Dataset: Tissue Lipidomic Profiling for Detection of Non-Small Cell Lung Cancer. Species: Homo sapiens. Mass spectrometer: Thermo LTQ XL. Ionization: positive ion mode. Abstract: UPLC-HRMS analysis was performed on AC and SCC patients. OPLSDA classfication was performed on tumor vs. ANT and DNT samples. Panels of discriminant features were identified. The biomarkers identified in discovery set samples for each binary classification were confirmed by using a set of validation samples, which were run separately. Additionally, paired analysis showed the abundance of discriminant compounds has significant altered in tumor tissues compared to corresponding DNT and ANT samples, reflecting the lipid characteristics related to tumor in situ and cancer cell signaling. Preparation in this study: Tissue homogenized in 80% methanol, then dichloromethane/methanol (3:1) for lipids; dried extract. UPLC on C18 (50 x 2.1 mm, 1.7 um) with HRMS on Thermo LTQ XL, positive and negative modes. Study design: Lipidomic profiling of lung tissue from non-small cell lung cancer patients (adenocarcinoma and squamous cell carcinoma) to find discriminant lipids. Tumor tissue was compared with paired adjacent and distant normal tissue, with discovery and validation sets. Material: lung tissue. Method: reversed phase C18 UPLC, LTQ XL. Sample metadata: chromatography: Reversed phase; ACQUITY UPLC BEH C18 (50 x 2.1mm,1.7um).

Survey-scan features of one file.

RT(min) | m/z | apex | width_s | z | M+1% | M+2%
1.45 | 582.2066 | 2.1e6 | 7 | 1 | 50 | 32
1.45 | 376.3182 | 1.4e6 | 12 | 1 | 25 | -
1.45 | 144.9821 | 1.2e6 | 45 | - | - | -
1.45 | 530.4051 | 9.1e5 | 8 | 1 | 47 | -
1.45 | 628.4983 | 4.0e5 | 10 | 1 | 40 | -
1.45 | 553.7247 | 2.8e5 | 7 | 3 | 70 | -
1.45 | 494.3597 | 2.8e5 | 12 | - | - | -
1.45 | 413.3845 | 2.6e5 | 12 | - | - | -
1.45 | 455.4567 | 2.6e5 | 8 | - | - | -
1.45 | 490.3285 | 2.4e5 | 10 | - | - | -
1.45 | 116.1478 | 1.9e5 | 8 | - | - | -
1.45 | 821.5699 | 1.9e5 | 7 | 2 | 124 | -
1.45 | 539.3842 | 1.9e5 | 7 | - | - | -
1.45 | 340.2587 | 1.4e5 | 10 | - | - | -
1.48 | 537.1488 | 1.6e6 | 8 | 1 | 46 | 34
1.48 | 223.0633 | 9.7e5 | 10 | - | - | -
1.48 | 355.0694 | 7.0e5 | 8 | 1 | 24 | -
1.48 | 519.1385 | 7.0e5 | 8 | 1 | 43 | -
1.48 | 374.3622 | 6.1e5 | 8 | - | - | -
1.48 | 584.4720 | 6.0e5 | 8 | - | - | -
1.48 | 306.2788 | 4.7e5 | 12 | - | - | -
1.48 | 270.3154 | 3.6e5 | 7 | - | - | -
1.48 | 378.3469 | 3.1e5 | 8 | - | - | -
1.48 | 297.0821 | 2.3e5 | 7 | - | - | -
1.48 | 638.4012 | 1.7e5 | 7 | - | - | -
1.48 | 180.9897 | 1.7e5 | 23 | - | - | -
1.48 | 128.9508 | 1.2e5 | 15 | - | - | -
1.50 | 297.2899 | 3.0e6 | 8 | 1 | 15 | -
1.50 | 326.3049 | 1.3e6 | 10 | - | - | -
1.50 | 316.3206 | 8.5e5 | 8 | - | - | -
1.50 | 397.2142 | 8.2e5 | 7 | - | - | -
1.50 | 777.5426 | 2.9e5 | 7 | - | - | -
1.50 | 755.5303 | 2.8e5 | 8 | - | - | -
1.50 | 524.7086 | 1.5e5 | 7 | - | - | -
1.53 | 546.3528 | 1.1e6 | 12 | 1 | 37 | -
1.53 | 256.2451 | 7.4e5 | 7 | - | - | -
1.53 | 540.4457 | 7.3e5 | 8 | - | - | -
1.53 | 472.3999 | 5.8e5 | 13 | - | - | -
1.53 | 372.3469 | 5.0e5 | 8 | - | - | -
1.53 | 447.3463 | 4.4e5 | 21 | - | - | -
1.53 | 460.4141 | 4.3e5 | 7 | - | - | -
1.53 | 421.2703 | 4.1e5 | 12 | - | - | -
1.56 | 452.3134 | 2.1e6 | 12 | 1 | 24 | -
1.56 | 104.1072 | 1.4e6 | 12 | - | - | -
1.56 | 256.2520 | 8.6e5 | 8 | - | - | -
1.56 | 622.4057 | 5.8e5 | 15 | - | - | -
1.56 | 496.4195 | 5.4e5 | 17 | - | - | -
1.56 | 562.3255 | 4.0e5 | 10 | - | - | -
1.56 | 153.1274 | 3.4e5 | 16 | - | - | -
1.56 | 131.0912 | 3.1e5 | 7 | - | - | -
1.59 | 320.2349 | 2.4e6 | 18 | 1 | 27 | -
1.59 | 282.3044 | 2.1e6 | 10 | - | - | -
1.59 | 212.2007 | 2.1e6 | 15 | 1 | 24 | -
1.59 | 198.1850 | 1.8e6 | 15 | 1 | 13 | -
1.59 | 550.3858 | 1.4e6 | 12 | 1 | 29 | -
1.59 | 640.4380 | 1.4e6 | 10 | 1 | 53 | -
1.59 | 184.1695 | 1.2e6 | 16 | 1 | 14 | -
1.59 | 563.6218 | 9.0e5 | 12 | - | - | -
1.59 | 170.1538 | 8.8e5 | 16 | - | - | -
1.59 | 156.1383 | 8.4e5 | 13 | - | - | -
1.59 | 689.4904 | 5.0e5 | 10 | - | - | -
1.59 | 191.1792 | 4.8e5 | 13 | - | - | -
1.59 | 667.4768 | 4.0e5 | 7 | - | - | -
1.59 | 205.1947 | 2.6e5 | 13 | - | - | -
1.61 | 585.5315 | 2.5e6 | 15 | 1 | 36 | -
1.61 | 1005.6855 | 2.0e6 | 8 | 1 | 73 | -
1.61 | 240.2320 | 1.8e6 | 13 | 1 | 19 | -
1.61 | 299.3046 | 1.6e6 | 13 | - | - | -
1.61 | 728.6178 | 1.3e6 | 13 | 1 | 58 | -
1.61 | 663.4738 | 1.1e6 | 15 | 1 | 42 | -
1.61 | 135.1168 | 9.1e5 | 13 | - | - | -
1.61 | 140.8859 | 8.1e5 | 13 | - | - | -
1.61 | 149.1324 | 8.0e5 | 15 | - | - | -
1.61 | 288.2875 | 7.0e5 | 18 | - | - | -
1.61 | 118.0652 | 5.8e5 | 15 | - | - | -
1.61 | 177.1636 | 5.0e5 | 13 | - | - | -
1.61 | 195.1740 | 4.7e5 | 10 | - | - | -
1.61 | 282.8950 | 4.7e5 | 15 | - | - | -
1.61 | 123.1168 | 4.5e5 | 8 | - | - | -
1.61 | 109.1014 | 4.0e5 | 10 | - | - | -
1.61 | 141.1367 | 3.9e5 | 12 | - | - | -
1.61 | 566.4270 | 3.7e5 | 293 | - | - | -
1.61 | 506.4186 | 3.7e5 | 16 | - | - | -
1.61 | 223.2058 | 2.6e5 | 12 | - | - | -
1.61 | 281.6613 | 2.4e5 | 17 | - | - | -
1.64 | 283.2650 | 2.4e6 | 15 | - | - | -
1.64 | 282.2533 | 2.4e6 | 15 | - | - | -
1.64 | 226.2162 | 2.1e6 | 15 | 1 | 21 | -
1.64 | 563.6089 | 1.6e6 | 13 | 1 | 41 | -
1.64 | 653.4449 | 1.3e6 | 15 | 1 | 44 | -
1.64 | 163.1479 | 6.9e5 | 16 | - | - | -
1.64 | 452.3948 | 6.3e5 | 17 | - | - | -
1.64 | 623.4497 | 5.2e5 | 10 | - | - | -
1.64 | 167.1429 | 3.3e5 | 15 | - | - | -
1.64 | 181.1585 | 3.2e5 | 15 | - | - | -
1.64 | 619.6120 | 3.2e5 | 13 | - | - | -
1.64 | 125.0961 | 3.0e5 | 10 | - | - | -
1.64 | 656.4461 | 2.9e5 | 15 | - | - | -
1.67 | 344.2602 | 1.2e6 | 8 | - | - | -
1.67 | 508.3384 | 1.1e6 | 12 | - | - | -
1.67 | 282.2443 | 1.0e6 | 15 | - | - | -
1.67 | 282.3274 | 9.3e5 | 12 | - | - | -
1.67 | 504.3048 | 9.0e5 | 10 | - | - | -
1.67 | 442.3895 | 6.3e5 | 13 | - | - | -
1.67 | 536.2404 | 5.3e5 | 8 | - | - | -
1.67 | 408.3678 | 4.2e5 | 20 | - | - | -
1.67 | 380.2080 | 4.1e5 | 15 | - | - | -
1.67 | 374.1718 | 4.0e5 | 10 | - | - | -
1.67 | 213.1597 | 1.7e5 | 225 | - | - | -
1.70 | 616.4368 | 1.5e6 | 8 | 1 | 29 | -
1.70 | 372.1744 | 9.1e5 | 15 | - | - | -
1.70 | 496.3560 | 8.0e5 | 8 | - | - | -
1.70 | 897.7080 | 6.4e5 | 5 | 1 | 61 | -
1.70 | 366.2308 | 4.7e5 | 18 | - | - | -
1.70 | 601.4387 | 4.5e5 | 8 | - | - | -
1.70 | 121.1012 | 3.9e5 | 13 | - | - | -
1.70 | 184.9855 | 2.6e5 | 111 | - | - | -
1.70 | 580.3601 | 2.6e5 | 8 | - | - | -
1.70 | 254.2482 | 2.2e5 | 7 | - | - | -
1.72 | 353.2654 | 2.6e6 | 10 | 1 | 25 | -
1.72 | 313.2741 | 6.3e5 | 10 | - | - | -
1.72 | 335.1663 | 3.2e5 | 7 | - | - | -
1.72 | 691.5271 | 2.9e5 | 7 | - | - | -
1.72 | 540.1230 | 2.6e5 | 8 | - | - | -
1.72 | 113.9640 | 2.6e5 | 109 | - | - | -
1.72 | 247.2285 | 2.3e5 | 10 | - | - | -
1.72 | 163.0978 | 2.2e5 | 10 | - | - | -
1.72 | 102.0918 | 1.6e5 | 18 | - | - | -
1.75 | 327.3363 | 1.4e6 | 32 | 1 | 21 | -
1.75 | 408.3072 | 6.7e5 | 18 | 1 | 18 | -
1.75 | 579.4249 | 4.6e5 | 7 | - | - | -
1.75 | 535.4010 | 4.0e5 | 10 | 2 | 54 | -
1.75 | 331.2833 | 3.8e5 | 13 | - | - | -
1.75 | 468.4050 | 1.4e5 | 20 | - | - | -
1.78 | 228.1956 | 2.7e6 | 18 | 1 | 14 | -
1.78 | 589.5654 | 1.7e6 | 17 | 1 | 43 | -
1.78 | 303.2880 | 3.1e5 | 8 | - | - | -
1.78 | 312.3622 | 1.7e5 | 12 | - | - | -
1.78 | 120.0657 | 1.4e5 | 52 | - | - | -
1.78 | 402.1817 | 1.4e5 | 18 | - | - | -
1.81 | 144.9820 | 1.1e6 | 10 | - | - | -
1.81 | 330.2762 | 8.4e5 | 15 | - | - | -
1.81 | 244.1907 | 6.8e5 | 12 | - | - | -
1.81 | 431.3841 | 5.4e5 | 12 | 1 | 30 | -
1.81 | 226.1801 | 5.0e5 | 12 | - | - | -
1.81 | 250.1771 | 4.6e5 | 18 | - | - | -
1.81 | 513.3860 | 3.1e5 | 8 | - | - | -
1.81 | 193.1587 | 2.6e5 | 15 | - | - | -
1.81 | 138.9952 | 1.8e5 | 121 | - | - | -
1.81 | 211.1693 | 1.7e5 | 20 | - | - | -
1.83 | 551.5507 | 1.5e6 | 8 | 1 | 33 | -
1.83 | 291.2679 | 4.6e5 | 15 | - | - | -
1.83 | 340.3930 | 2.6e5 | 8 | - | - | -
1.83 | 491.3729 | 2.5e5 | 10 | - | - | -
1.86 | 270.2790 | 2.2e6 | 10 | 1 | 18 | -
1.86 | 102.1317 | 9.8e5 | 10 | - | - | -
1.86 | 167.0128 | 2.7e5 | 119 | - | - | -
1.86 | 422.3026 | 2.4e5 | 37 | 1 | 29 | -
1.86 | 116.1073 | 1.9e5 | 220 | - | - | -
1.86 | 664.4534 | 1.5e5 | 13 | - | - | -
1.86 | 469.3610 | 1.5e5 | 7 | - | - | -
1.86 | 102.1160 | 1.5e5 | 15 | - | - | -
1.86 | 328.9150 | 1.5e5 | 18 | - | - | -
1.86 | 194.1176 | 1.3e5 | 94 | - | - | -
1.86 | 262.2531 | 1.1e5 | 7 | - | - | -
1.89 | 296.2944 | 1.7e6 | 28 | 1 | 22 | -
1.89 | 568.4269 | 1.1e6 | 15 | 1 | 47 | 14
1.89 | 538.3868 | 6.7e5 | 10 | 1 | 32 | -
1.89 | 565.4040 | 3.2e5 | 12 | 1 | 45 | -
1.89 | 121.9663 | 1.5e5 | 27 | - | - | -
1.92 | 615.5817 | 1.1e6 | 13 | 1 | 44 | -
1.92 | 159.9691 | 7.6e5 | 133 | - | - | -
1.92 | 488.3109 | 3.8e5 | 12 | - | - | -
1.92 | 536.4060 | 2.6e5 | 15 | - | - | -
1.92 | 249.1847 | 2.4e5 | 10 | - | - | -
1.92 | 680.4711 | 2.3e5 | 7 | - | - | -
1.92 | 551.4251 | 2.2e5 | 10 | 1 | 52 | -
1.92 | 716.3999 | 2.1e5 | 8 | - | - | -
1.92 | 566.2526 | 2.1e5 | 12 | - | - | -
1.92 | 356.2799 | 1.8e5 | 8 | - | - | -
1.92 | 469.3889 | 1.4e5 | 8 | - | - | -
1.92 | 432.2802 | 1.4e5 | 94 | - | - | -
1.92 | 141.9832 | 1.1e5 | 20 | - | - | -
1.95 | 688.3687 | 7.6e5 | 12 | 1 | 51 | -
1.95 | 577.5661 | 5.7e5 | 17 | 1 | 48 | -
1.95 | 317.2837 | 5.4e5 | 15 | 1 | 25 | -
1.95 | 665.7956 | 2.5e5 | 7 | 3 | 76 | -
1.95 | 554.3449 | 2.4e5 | 13 | - | - | -
1.95 | 139.9632 | 1.6e5 | 91 | - | - | -
1.95 | 439.3184 | 1.4e5 | 13 | - | - | -
1.95 | 693.3239 | 1.3e5 | 7 | - | - | -
1.95 | 828.5373 | 1.3e5 | 12 | - | - | -
1.95 | 447.0990 | 1.3e5 | 7 | - | - | -
1.95 | 549.4702 | 1.3e5 | 25 | - | - | -
1.95 | 464.1266 | 1.1e5 | 7 | - | - | -
1.97 | 141.9586 | 2.0e6 | 159 | - | - | -
1.97 | 356.2920 | 1.3e6 | 17 | 1 | 22 | -
1.97 | 372.2662 | 3.0e5 | 17 | 1 | 27 | -
1.97 | 651.1202 | 3.0e5 | 8 | 3 | 74 | -
1.97 | 492.3442 | 2.7e5 | 10 | 1 | 42 | -
1.97 | 549.4091 | 1.9e5 | 12 | - | - | -
1.97 | 128.9508 | 1.9e5 | 121 | - | - | -
1.97 | 116.1393 | 1.4e5 | 20 | - | - | -
1.97 | 409.2924 | 1.3e5 | 17 | - | - | -
1.97 | 183.9886 | 1.3e5 | 79 | - | - | -
2.00 | 468.3456 | 2.6e6 | 10 | 1 | 30 | 4
2.00 | 379.3680 | 1.0e6 | 17 | 1 | 31 | -
2.00 | 202.0160 | 5.3e5 | 304 | - | - | -
2.00 | 678.4697 | 3.8e5 | 14 | 1 | 34 | -
2.00 | 636.4453 | 2.5e5 | 10 | 3 | 135 | -
2.00 | 567.4161 | 1.7e5 | 10 | - | - | -
2.00 | 788.6083 | 1.2e5 | 8 | - | - | -
2.03 | 117.1469 | 1.7e6 | 19 | - | - | -
2.03 | 546.4366 | 3.9e5 | 10 | 1 | 47 | -
2.03 | 621.7698 | 3.3e5 | 12 | 3 | 111 | -
2.03 | 562.4222 | 1.8e5 | 12 | - | - | -
2.03 | 923.6373 | 1.6e5 | 14 | 2 | 82 | -
2.03 | 163.1229 | 1.2e5 | 20 | - | - | -
2.03 | 429.2398 | 1.2e5 | 19 | - | - | -
2.06 | 182.9851 | 2.6e6 | 161 | - | - | -
2.06 | 482.4202 | 2.2e6 | 12 | 1 | 30 | 5
2.06 | 144.9821 | 1.5e6 | 29 | - | - | -
2.06 | 146.9803 | 7.7e5 | 101 | - | - | -
2.06 | 602.4626 | 5.3e5 | 12 | 1 | 48 | -
2.06 | 901.6235 | 2.5e5 | 8 | 2 | 86 | -
2.06 | 437.3448 | 2.0e5 | 27 | - | - | -
2.06 | 298.3102 | 1.1e5 | 12 | - | - | -
2.06 | 425.2144 | 1.0e5 | 20 | - | - | -
2.09 | 607.0944 | 4.9e5 | 10 | 3 | 78 | -
2.09 | 301.1405 | 4.6e5 | 25 | - | - | -
2.09 | 324.2168 | 3.9e5 | 25 | 1 | 27 | -
2.09 | 592.4184 | 3.6e5 | 12 | 3 | 115 | -
2.09 | 879.6111 | 1.9e5 | 10 | 2 | 130 | -
2.09 | 102.1167 | 1.8e5 | 44 | - | - | -
2.09 | 430.4085 | 1.4e5 | 19 | - | - | -
2.09 | 224.0116 | 1.4e5 | 35 | - | - | -
2.09 | 448.2907 | 1.3e5 | 22 | - | - | -
2.09 | 181.9882 | 1.2e5 | 86 | - | - | -
2.09 | 465.3757 | 1.1e5 | 22 | - | - | -
2.09 | 744.5819 | 1.0e5 | 9 | - | - | -
2.11 | 409.3310 | 5.7e5 | 15 | 1 | 33 | -
2.11 | 577.7434 | 4.8e5 | 10 | 3 | 102 | -
2.11 | 857.5999 | 3.6e5 | 10 | 2 | 82 | -
2.11 | 471.4519 | 1.8e5 | 20 | - | - | -
2.11 | 122.0714 | 1.8e5 | 205 | - | - | -
2.11 | 239.2247 | 1.6e5 | 10 | - | - | -
2.11 | 700.5554 | 1.5e5 | 7 | - | - | -
2.11 | 227.1752 | 1.4e5 | 96 | - | - | -
2.11 | 317.1148 | 1.4e5 | 15 | - | - | -
2.11 | 110.0714 | 1.1e5 | 20 | - | - | -
2.14 | 328.3206 | 1.7e6 | 10 | 1 | 21 | -
2.14 | 426.4665 | 5.9e5 | 12 | 1 | 29 | -
2.17 | 656.2252 | 7.9e5 | 10 | 1 | 64 | 41
2.17 | 813.5727 | 5.0e5 | 12 | 2 | 92 | -
2.17 | 548.3934 | 4.6e5 | 10 | 3 | 106 | -
2.17 | 563.0684 | 4.4e5 | 12 | 3 | 112 | -
2.17 | 835.5850 | 4.3e5 | 12 | 2 | 91 | -
2.17 | 350.3029 | 2.9e5 | 10 | - | - | -
2.17 | 503.3706 | 2.0e5 | 13 | - | - | -
2.17 | 130.0864 | 1.3e5 | 71 | - | - | -
2.17 | 656.5297 | 1.3e5 | 8 | - | - | -
2.17 | 539.1488 | 1.2e5 | 12 | - | - | -
2.20 | 117.1470 | 1.7e6 | 17 | - | - | -
2.20 | 371.1007 | 1.5e6 | 10 | 1 | 31 | 19
2.20 | 508.4358 | 8.0e5 | 10 | 1 | 35 | -
2.20 | 223.0633 | 7.6e5 | 10 | - | - | -
2.20 | 445.1196 | 4.9e5 | 10 | 1 | 43 | -
2.20 | 339.2866 | 4.0e5 | 10 | - | - | -
2.20 | 533.7177 | 3.7e5 | 13 | 3 | 91 | -
2.20 | 611.1670 | 3.6e5 | 10 | 1 | 59 | 35
2.20 | 355.0688 | 2.9e5 | 10 | - | - | -
2.20 | 322.2503 | 2.7e5 | 10 | - | - | -
2.20 | 539.5509 | 2.6e5 | 8 | - | - | -
2.20 | 463.3778 | 2.5e5 | 10 | - | - | -
2.20 | 431.3129 | 1.7e5 | 13 | - | - | -
2.20 | 102.1566 | 1.6e5 | 22 | - | - | -
2.20 | 612.5039 | 1.4e5 | 7 | - | - | -
2.20 | 172.1331 | 1.3e5 | 101 | - | - | -
2.20 | 236.1675 | 1.3e5 | 37 | - | - | -
2.20 | 740.5501 | 1.1e5 | 10 | - | - | -
2.23 | 791.5596 | 7.4e5 | 12 | 2 | 55 | -
2.23 | 769.5456 | 5.7e5 | 12 | 2 | 106 | -
2.23 | 393.2193 | 5.3e5 | 10 | - | - | -
2.23 | 589.5641 | 4.4e5 | 10 | 1 | 43 | -
2.23 | 519.0423 | 4.2e5 | 10 | 3 | 93 | -
2.23 | 593.1571 | 2.6e5 | 13 | - | - | -
2.23 | 197.1648 | 2.4e5 | 33 | - | - | -
2.23 | 617.5976 | 1.7e5 | 23 | - | - | -
2.23 | 594.1575 | 1.7e5 | 10 | - | - | -
2.23 | 197.0372 | 1.7e5 | 113 | - | - | -
2.23 | 680.5129 | 1.3e5 | 29 | - | - | -
2.23 | 458.3986 | 1.1e5 | 13 | - | - | -
2.23 | 812.5412 | 1.1e5 | 24 | - | - | -
2.23 | 488.3942 | 1.1e5 | 20 | - | - | -
2.25 | 325.3208 | 1.9e6 | 12 | 1 | 26 | -
2.25 | 284.3110 | 1.4e6 | 10 | 1 | 23 | -
2.25 | 747.5325 | 8.5e5 | 12 | 2 | 66 | -
2.25 | 344.3518 | 7.5e5 | 12 | 1 | 23 | -
2.25 | 425.2456 | 6.9e5 | 12 | 1 | 27 | -
2.25 | 284.3202 | 3.9e5 | 7 | - | - | -
2.25 | 284.3156 | 3.8e5 | 12 | - | - | -
2.25 | 476.4097 | 3.2e5 | 13 | 1 | 38 | -
2.25 | 284.2641 | 3.1e5 | 10 | - | - | -
2.25 | 365.3024 | 2.6e5 | 15 | - | - | -
2.25 | 635.4795 | 2.3e5 | 7 | - | - | -
2.25 | 455.3342 | 2.0e5 | 10 | - | - | -
2.25 | 180.9897 | 1.9e5 | 84 | - | - | -
2.25 | 158.1540 | 1.9e5 | 54 | - | - | -
2.25 | 622.4687 | 1.8e5 | 7 | - | - | -
2.25 | 384.2191 | 1.7e5 | 8 | - | - | -
2.25 | 368.2468 | 1.7e5 | 10 | - | - | -
2.25 | 450.3788 | 1.3e5 | 8 | - | - | -
2.28 | 162.0944 | 1.1e6 | 115 | - | - | -
2.28 | 615.5788 | 7.5e5 | 10 | 1 | 50 | -
2.28 | 620.4693 | 4.6e5 | 8 | - | - | -
2.28 | 683.4925 | 2.7e5 | 8 | - | - | -
2.28 | 485.5040 | 2.6e5 | 15 | - | - | -
2.28 | 504.3674 | 2.6e5 | 15 | 3 | 102 | -
2.28 | 693.5210 | 2.0e5 | 8 | - | - | -
2.28 | 290.3025 | 1.8e5 | 7 | - | - | -
2.28 | 116.1479 | 1.7e5 | 32 | - | - | -
2.28 | 667.5057 | 1.7e5 | 7 | - | - | -
2.28 | 230.2477 | 1.6e5 | 59 | - | - | -
2.28 | 172.0967 | 1.5e5 | 37 | - | - | -
2.28 | 532.2252 | 1.5e5 | 25 | - | - | -
2.28 | 148.3977 | 1.3e5 | 7 | - | - | -
2.28 | 310.1601 | 1.2e5 | 8 | - | - | -
2.28 | 441.3722 | 1.2e5 | 47 | - | - | -
2.28 | 117.1407 | 1.1e5 | 93 | - | - | -
2.31 | 552.4018 | 2.8e6 | 10 | 1 | 34 | 8
2.31 | 348.2657 | 1.9e6 | 13 | 1 | 27 | 7
2.31 | 310.3288 | 1.6e6 | 13 | 1 | 23 | -
2.31 | 284.2813 | 1.1e6 | 8 | - | - | -
2.31 | 310.2859 | 8.6e5 | 13 | - | - | -
2.31 | 310.3395 | 4.0e5 | 13 | - | - | -
2.31 | 816.5733 | 3.5e5 | 28 | 1 | 44 | -
2.31 | 240.2320 | 3.4e5 | 23 | - | - | -
2.31 | 489.6912 | 2.8e5 | 12 | 3 | 49 | -
2.31 | 500.4668 | 2.8e5 | 13 | 1 | 35 | -
2.31 | 400.2061 | 2.5e5 | 15 | - | - | -
2.31 | 184.1696 | 2.1e5 | 22 | - | - | -
2.31 | 509.8847 | 1.8e5 | 13 | - | - | -
2.31 | 538.1437 | 1.8e5 | 10 | - | - | -
2.31 | 255.2316 | 1.3e5 | 7 | - | - | -
2.31 | 568.4779 | 1.3e5 | 10 | - | - | -
2.31 | 163.1480 | 1.2e5 | 13 | - | - | -
2.34 | 641.5944 | 1.2e6 | 13 | 1 | 44 | 14
2.34 | 410.2345 | 1.1e6 | 17 | 1 | 22 | -
2.34 | 725.5190 | 7.7e5 | 13 | 2 | 93 | -
2.34 | 275.2728 | 6.4e5 | 13 | 1 | 22 | -
2.34 | 578.4170 | 5.0e5 | 13 | 1 | 34 | -
2.34 | 646.4841 | 4.6e5 | 8 | 1 | 30 | -
2.34 | 378.2089 | 4.4e5 | 12 | - | - | -
2.34 | 254.2476 | 3.7e5 | 22 | - | - | -
2.34 | 222.1519 | 3.6e5 | 110 | - | - | -
2.34 | 316.3176 | 3.2e5 | 13 | - | - | -
2.34 | 226.2163 | 2.9e5 | 22 | - | - | -
2.34 | 756.6484 | 2.9e5 | 10 | 1 | 50 | -
2.34 | 212.2007 | 2.5e5 | 23 | - | - | -
2.34 | 480.3440 | 2.4e5 | 13 | - | - | -
2.34 | 709.5079 | 2.2e5 | 10 | - | - | -
2.34 | 332.2714 | 2.0e5 | 8 | - | - | -
2.34 | 394.2620 | 1.9e5 | 12 | - | - | -
2.34 | 398.2323 | 1.9e5 | 206 | - | - | -
2.34 | 428.3368 | 1.4e5 | 33 | - | - | -
2.34 | 719.5371 | 1.3e5 | 8 | - | - | -
2.34 | 135.1168 | 1.2e5 | 25 | - | - | -
2.34 | 309.2271 | 1.2e5 | 94 | - | - | -
2.34 | 156.0105 | 1.1e5 | 71 | - | - | -
2.34 | 134.0712 | 1.1e5 | 49 | - | - | -
2.34 | 117.1025 | 1.1e5 | 86 | - | - | -
2.36 | 716.3995 | 1.5e6 | 12 | 1 | 46 | 19
2.36 | 703.5063 | 1.0e6 | 12 | 2 | 73 | -
2.36 | 619.6652 | 4.7e5 | 12 | - | - | -
2.36 | 619.6544 | 3.3e5 | 10 | - | - | -
2.36 | 721.3548 | 2.8e5 | 8 | - | - | -
2.36 | 405.1693 | 2.5e5 | 10 | - | - | -
2.36 | 423.3254 | 2.4e5 | 12 | - | - | -
2.36 | 268.2634 | 2.0e5 | 18 | - | - | -
2.36 | 310.4553 | 1.5e5 | 12 | - | - | -
2.36 | 239.1489 | 1.3e5 | 45 | - | - | -
2.36 | 524.4513 | 1.3e5 | 12 | - | - | -
2.36 | 141.9832 | 1.2e5 | 40 | - | - | -
2.39 | 144.9820 | 1.3e6 | 7 | - | - | -
2.39 | 681.4933 | 9.0e5 | 12 | 2 | 89 | -
2.39 | 790.5577 | 5.7e5 | 28 | - | - | -
2.39 | 744.4313 | 2.7e5 | 12 | - | - | -
2.39 | 786.4781 | 2.0e5 | 13 | 1 | 76 | -
2.39 | 133.0795 | 2.0e5 | 226 | - | - | -
2.39 | 800.4940 | 1.7e5 | 8 | - | - | -
2.39 | 310.3500 | 1.4e5 | 10 | - | - | -
2.39 | 485.3600 | 1.3e5 | 7 | - | - | -
2.39 | 174.0212 | 1.3e5 | 55 | - | - | -
2.42 | 102.1391 | 2.1e5 | 15 | - | - | -
2.42 | 445.3669 | 1.8e5 | 13 | - | - | -
2.42 | 512.3943 | 1.8e5 | 13 | - | - | -
2.42 | 423.3075 | 1.5e5 | 18 | - | - | -
2.42 | 102.1555 | 1.5e5 | 42 | - | - | -
2.45 | 355.3677 | 1.3e6 | 27 | 1 | 23 | -
2.45 | 659.4802 | 9.2e5 | 13 | 2 | 80 | -
